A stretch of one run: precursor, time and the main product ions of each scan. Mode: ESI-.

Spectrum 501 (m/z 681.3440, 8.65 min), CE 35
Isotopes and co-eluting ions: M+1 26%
intense (> 30 %):
663.4507 664.4082
moderate (5–30 %):
646.4649 647.5125

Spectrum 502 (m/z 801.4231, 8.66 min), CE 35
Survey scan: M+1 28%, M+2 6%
intense (> 30 %):
783.4923 784.4999
moderate (5–30 %):
741.4023 759.4843 766.6004 771.4993
faint (≤ 5 %):
469.3759 497.2974 625.3857 655.4153 672.5922 726.5158 727.5675 742.4855 753.4755 754.3317 758.7396 760.5078 765.4994 767.5512 785.5815

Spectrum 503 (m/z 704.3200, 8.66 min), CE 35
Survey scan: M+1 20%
intense (> 30 %):
686.4353
moderate (5–30 %):
531.3153 549.3479 644.3586 662.4212 669.4315 685.5830 687.3870
faint (≤ 5 %):
361.2626 403.2343 548.4061 574.3719 575.3757 642.4379 659.6478 660.5392 661.7241 668.3225

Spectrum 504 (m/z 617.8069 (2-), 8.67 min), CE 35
intense (> 30 %):
541.3723 571.3347 646.3732
moderate (5–30 %):
553.2606 572.3704 573.3123 600.2122 603.0121 647.4512
faint (≤ 5 %):
542.4370 554.2059 594.0054 597.0256 599.3266 604.4721 607.9669 608.8514

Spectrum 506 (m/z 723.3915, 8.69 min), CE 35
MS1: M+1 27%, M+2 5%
intense (> 30 %):
329.3368 577.4397 705.4073 706.4479
moderate (5–30 %):
264.1107 312.3053 457.3612 467.2603 551.4944 559.3598 595.4911 704.4511
faint (≤ 5 %):
247.2367 272.2710 330.4085 410.3878 423.4956 424.3955 440.2634 449.4310 458.3568 516.4525 533.2551 661.5414 662.6807 679.5662 680.5416 681.4080

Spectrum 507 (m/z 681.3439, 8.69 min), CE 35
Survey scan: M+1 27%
intense (> 30 %):
663.3815 664.3795
moderate (5–30 %):
646.4180 647.5020

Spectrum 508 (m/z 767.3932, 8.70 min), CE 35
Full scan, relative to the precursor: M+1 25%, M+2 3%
intense (> 30 %):
591.4948 621.4861 719.4672 725.5024 737.5068 749.4424 750.5306
moderate (5–30 %):
324.1856 336.2076 354.2554 543.3911 603.4185 604.3183 720.4690 732.4647 748.7404
faint (≤ 5 %):
429.3426 451.3829 549.3575 579.2830 620.8760 637.9763 702.6116 704.4855 723.4219 731.4256 736.3917 738.5471

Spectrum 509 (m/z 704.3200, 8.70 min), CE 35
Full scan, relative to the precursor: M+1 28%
intense (> 30 %):
686.4238
moderate (5–30 %):
361.1429 531.3220 549.4499 575.5558 662.5323 669.4625 685.6729 687.4986
faint (≤ 5 %):
300.1326 403.2028 420.4252 642.5691 644.4518 659.2282 660.3101 668.4960

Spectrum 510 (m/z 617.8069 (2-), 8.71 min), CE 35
intense (> 30 %):
541.3579 571.3265 646.3771
moderate (5–30 %):
542.4407 572.3602 573.4731 597.0595 599.5319 602.9167 647.4538
faint (≤ 5 %):
523.3831 553.3011 600.5052 603.5274 604.3434 608.9422

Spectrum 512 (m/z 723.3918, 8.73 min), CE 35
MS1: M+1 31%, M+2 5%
intense (> 30 %):
329.2737 577.3927 705.4443
moderate (5–30 %):
264.2528 311.2627 312.2716 457.3547 458.4038 467.3661 595.5184 679.4770 704.4671 706.5598
faint (≤ 5 %):
247.1875 392.3723 423.3741 440.4166 515.4546 533.4850 551.4973 559.4279 561.6435 578.4162 681.5307 687.4254 689.4883 692.5175 693.5514

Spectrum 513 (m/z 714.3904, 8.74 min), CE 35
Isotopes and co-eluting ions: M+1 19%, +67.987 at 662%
intense (> 30 %):
254.2282 272.2651 568.4852 696.4507
moderate (5–30 %):
237.1617 255.2469 312.3051 329.2326 439.4976 440.3335 457.4803 458.4504 652.4766 669.4472 670.4412 678.4019 695.4193 697.3982 704.5814
faint (≤ 5 %):
211.1425 256.2087 294.3116 550.5405 586.4987 624.4660 639.2047 668.5552 683.4451

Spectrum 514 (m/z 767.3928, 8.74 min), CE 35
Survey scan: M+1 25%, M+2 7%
intense (> 30 %):
324.2940 591.4633 621.4738 725.4308 737.4167 749.4161 750.4307
moderate (5–30 %):
336.2353 354.1729 421.2880 543.3901 549.4817 579.4409 603.6238 604.4550 680.4096 719.4388 731.4738 732.4109 748.6108
faint (≤ 5 %):
451.3575 524.3456 547.5974 695.5787 707.5623 720.1829 722.5078 723.5706

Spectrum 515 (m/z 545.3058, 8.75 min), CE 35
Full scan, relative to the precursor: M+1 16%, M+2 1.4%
intense (> 30 %):
515.4031 527.4012
moderate (5–30 %):
330.3106 369.2794 497.4371 498.3602 514.5168 526.3837 528.3917
faint (≤ 5 %):
201.1828 202.1202 213.1664 231.0474 238.2293 313.2932 329.3555 356.2876 359.1779 399.2985 441.4142 458.2658 501.4949 502.4167 510.3549 516.3748 535.7663

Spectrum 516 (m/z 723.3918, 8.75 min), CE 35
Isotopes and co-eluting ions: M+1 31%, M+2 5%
intense (> 30 %):
329.2484 577.4276 705.4561 706.4586
moderate (5–30 %):
264.1777 312.2396 330.3979 578.4224 595.3907 707.4833
faint (≤ 5 %):
311.2378 457.3933 458.4417 467.3912 490.2764 559.3375 679.4384 694.5895

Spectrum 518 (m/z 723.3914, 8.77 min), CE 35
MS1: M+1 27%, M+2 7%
intense (> 30 %):
329.3539 577.4445 705.4730 706.4282
moderate (5–30 %):
264.1895 311.3606 312.2154 457.5047 467.3368 533.4177 559.4033 595.4344 679.5244 704.5494
faint (≤ 5 %):
247.2016 268.0626 272.2618 424.2788 440.3770 586.5138 625.6092 661.4932 678.5176 687.4868 693.6121

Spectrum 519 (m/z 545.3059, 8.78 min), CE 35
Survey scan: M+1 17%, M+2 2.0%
intense (> 30 %):
515.3897 527.3828
moderate (5–30 %):
313.2273 330.2786 458.2661 498.4514 514.2686 526.3654 528.4702
faint (≤ 5 %):
201.1350 202.1593 213.0780 231.1281 238.0952 256.2898 329.2097 356.3904 369.3534 399.3405 441.3069 496.2902 497.3824 501.4936 502.3878 510.3764 516.3214

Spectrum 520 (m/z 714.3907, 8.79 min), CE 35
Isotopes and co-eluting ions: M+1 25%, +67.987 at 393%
intense (> 30 %):
254.2300 255.2705 272.1660 440.3968 568.3606 696.5125
moderate (5–30 %):
237.2374 312.1555 329.2194 383.3564 457.3579 458.5098 524.4310 542.7232 550.4798 569.4704 586.5847 599.0218 652.7193 695.3718 697.5588
faint (≤ 5 %):
396.4023 400.4371 461.5054 529.2049 625.4766 669.3264 670.6999

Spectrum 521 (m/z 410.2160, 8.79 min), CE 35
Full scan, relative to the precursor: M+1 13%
intense (> 30 %):
126.9290 264.0845
moderate (5–30 %):
135.9284 145.0664 152.9171 220.1065 246.1908 256.2114 273.2334 392.2565
faint (≤ 5 %):
154.0659 183.9785 203.1886 238.2185 255.2327 348.3699 374.1670

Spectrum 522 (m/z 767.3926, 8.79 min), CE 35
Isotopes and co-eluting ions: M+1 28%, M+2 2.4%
intense (> 30 %):
324.3146 591.4738 621.4315 725.5725 737.3925 749.5083 750.5364
moderate (5–30 %):
336.2499 354.2812 421.2616 480.4438 543.3686 549.3879 579.3911 604.4400 714.2792 719.4253 720.6448 722.5129 731.3467 732.5057 738.6279 748.5745 751.4758
faint (≤ 5 %):
486.4417 702.4524 704.5043 723.5756

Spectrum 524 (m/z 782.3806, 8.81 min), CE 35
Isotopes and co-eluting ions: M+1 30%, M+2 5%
intense (> 30 %):
635.4595 764.4091
moderate (5–30 %):
524.3963 653.4516 746.4543
faint (≤ 5 %):
507.4816

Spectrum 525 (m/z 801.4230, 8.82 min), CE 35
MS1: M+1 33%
intense (> 30 %):
783.4650
moderate (5–30 %):
329.2454 497.4298 527.4689 586.4861 625.5111 655.4426 753.5206 759.5173 765.3864 771.5314 784.4180
faint (≤ 5 %):
312.2693 341.3875 359.2854 386.3342 469.3620 637.4865 672.4456 741.5514 754.4871 766.5723

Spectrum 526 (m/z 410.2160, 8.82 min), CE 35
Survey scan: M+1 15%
intense (> 30 %):
126.9765 264.1034
moderate (5–30 %):
145.1045 220.1539 246.1697 256.1276 366.3408 392.2180
faint (≤ 5 %):
136.0415 153.0236 154.0571 203.2123 273.1897

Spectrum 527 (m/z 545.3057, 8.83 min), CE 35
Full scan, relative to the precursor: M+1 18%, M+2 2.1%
intense (> 30 %):
515.5281 527.5001
moderate (5–30 %):
256.2083 330.2954 369.3564 399.3741 441.4045 458.2619 498.4570 500.3055 514.7480 516.4839 526.6739 528.3903
faint (≤ 5 %):
201.1597 214.0864 231.2558 272.6962 311.1989 313.2519 359.3776 474.4240 484.3546 497.5172 509.4141 510.3480 513.5739 535.9909

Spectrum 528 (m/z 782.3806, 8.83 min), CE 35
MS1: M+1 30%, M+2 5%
intense (> 30 %):
635.4379 764.4244 765.4312
moderate (5–30 %):
524.4060 636.4341 653.4323 746.4052 747.4305
faint (≤ 5 %):
507.3762 525.4225 654.4971

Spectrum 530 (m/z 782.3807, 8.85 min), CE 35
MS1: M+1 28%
intense (> 30 %):
635.4193 764.4342
moderate (5–30 %):
524.4493 746.4225
faint (≤ 5 %):
507.3652 636.4265 653.4183

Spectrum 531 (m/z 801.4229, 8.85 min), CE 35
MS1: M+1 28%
intense (> 30 %):
783.5146
moderate (5–30 %):
329.3196 497.3730 527.3909 586.5283 625.4272 655.3546 741.6022 753.4540 759.5698 765.3969 771.6115 784.5244
faint (≤ 5 %):
311.2745 312.2830 341.2987 359.2960 386.2965 526.4717 637.4664 672.4299 714.5533 754.5764 766.4426 782.5716

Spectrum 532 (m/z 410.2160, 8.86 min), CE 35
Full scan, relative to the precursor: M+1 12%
intense (> 30 %):
126.9406 264.1395
moderate (5–30 %):
145.1543 203.0584 220.1957 246.1167 256.1511 273.3226 366.2685 392.2314
faint (≤ 5 %):
136.1625 153.0725 154.0900 212.2050 247.0045

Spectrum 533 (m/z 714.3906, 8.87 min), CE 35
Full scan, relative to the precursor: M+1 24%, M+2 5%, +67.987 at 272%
intense (> 30 %):
254.1145 272.2728 440.3633 568.3463 696.4585
moderate (5–30 %):
237.2521 255.1901 312.2653 329.1782 457.4158 458.4184 550.3834 652.4251 670.5508 695.5765 697.4490
faint (≤ 5 %):
294.3514 311.1729 401.3604 410.4719 411.3821 422.3939 524.4726 551.3777 586.4510 669.3816 678.4373 679.4112

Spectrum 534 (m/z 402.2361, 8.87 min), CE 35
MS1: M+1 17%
intense (> 30 %):
256.1730 358.2267 384.2407
moderate (5–30 %):
128.0330 145.0256 238.1341 255.2742 273.2918
faint (≤ 5 %):
211.2114 301.1934 340.2079

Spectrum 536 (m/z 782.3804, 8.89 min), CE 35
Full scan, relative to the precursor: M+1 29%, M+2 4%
intense (> 30 %):
635.4415 764.3998
moderate (5–30 %):
524.4204 653.5098 746.4313
faint (≤ 5 %):
507.4160 636.4457

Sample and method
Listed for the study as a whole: food metagenome, blank sample
Instrument: LTQ-FT (Thermo Fisher Scientific)
Run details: food: Natto; organism: food metagenome
Title: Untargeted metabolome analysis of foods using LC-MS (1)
